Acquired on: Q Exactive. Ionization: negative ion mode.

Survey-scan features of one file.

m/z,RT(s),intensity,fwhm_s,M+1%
375.039,388,7.2e4,9,-
397.044,388,6.0e4,15,-
426.058,388,5.9e4,3,-
304.068,388,5.7e4,5,-
425.074,388,5.6e4,7,-
332.063,388,5.5e4,5,-
368.056,388,4.8e4,6,-
425.087,388,4.8e4,5,-
407.076,388,4.6e4,11,-
453.051,388,7.2e4,5,-
71.014,389,5.0e5,15,-
191.012,389,1.1e5,20,-
479.069,389,1.0e5,44,-
129.024,389,8.5e4,15,-
407.046,389,7.6e4,42,-
409.065,391,4.6e4,18,-
381.068,391,4.4e4,39,-
266.999,392,6.1e4,62,-
178.051,392,1.3e5,39,-
159.015,392,6.2e4,53,-
213.186,392,4.8e4,30,-
154.088,392,4.6e4,24,-
142.051,392,4.3e4,20,-
200.104,394,5.8e4,32,-
509.079,394,5.6e4,30,-
152.981,394,4.9e4,17,-
377.035,394,4.4e4,8,-
188.021,394,4.2e4,24,-
129.014,395,8.2e4,26,-
126.020,395,6.8e4,24,-
130.051,395,5.5e4,23,-
243.013,395,4.2e4,36,-
362.054,397,4.2e5,75,-
351.038,397,3.1e5,38,11
334.059,397,2.3e5,27,-
163.018,397,1.1e5,20,-
163.080,397,6.6e4,9,-
394.054,397,6.0e4,17,-
172.958,397,5.1e4,20,-
100.986,397,5.0e4,15,-
153.031,397,4.7e4,11,-
310.050,398,6.7e4,48,35
363.057,398,5.4e4,50,-
435.040,400,9.9e4,48,-
162.970,400,6.6e4,14,-
128.981,400,5.4e4,32,-
330.981,400,4.7e4,14,-
221.067,400,4.5e4,7,-
380.065,401,3.5e5,46,-
378.049,401,8.8e4,32,-
333.063,401,6.9e4,24,-
621.077,401,5.8e4,32,-
145.009,403,5.7e4,15,-
377.034,403,4.8e4,8,-
96.009,403,4.5e4,11,-
71.014,404,5.5e5,14,-
306.052,404,1.9e5,26,-
317.033,404,1.4e5,57,-
353.054,404,1.0e5,41,-
163.033,404,1.0e5,12,-
350.042,404,7.4e4,35,-
125.900,404,6.4e4,26,-
141.031,404,5.5e4,26,-
189.022,404,4.7e4,44,-
305.033,404,4.3e4,44,-
379.059,406,6.7e4,50,-
174.041,406,5.1e4,6,-
274.057,406,4.3e4,3,-
116.072,407,3.1e5,8,-
443.069,407,7.5e4,32,-
183.078,407,5.0e4,27,-
377.035,407,4.3e4,6,-
465.051,409,1.2e5,33,-
306.064,409,4.0e5,14,-
122.086,409,3.6e5,6,-
87.045,409,7.6e4,63,-
303.034,409,7.0e4,30,-
352.070,409,6.7e4,27,-
591.064,409,5.4e4,44,-
315.034,409,4.8e4,40,-
129.015,409,4.7e4,6,-
199.023,409,4.5e4,11,-
112.004,410,4.6e4,29,-
134.046,412,1.8e5,17,-
155.002,412,1.8e5,93,-
129.025,412,6.0e4,6,-
291.053,413,6.6e4,53,-
278.069,413,4.8e4,8,-
114.056,417,4.2e5,6,-
162.970,417,6.8e4,18,-
130.051,417,5.2e4,22,-
191.011,417,5.1e4,21,-
163.018,418,1.0e5,20,-
809.128,418,7.2e4,30,-
202.026,418,5.5e4,21,-
121.082,418,5.4e4,18,-
129.024,418,5.3e4,12,-
259.065,418,4.8e4,3,-
160.062,420,4.4e4,21,-
623.092,421,4.8e4,22,-
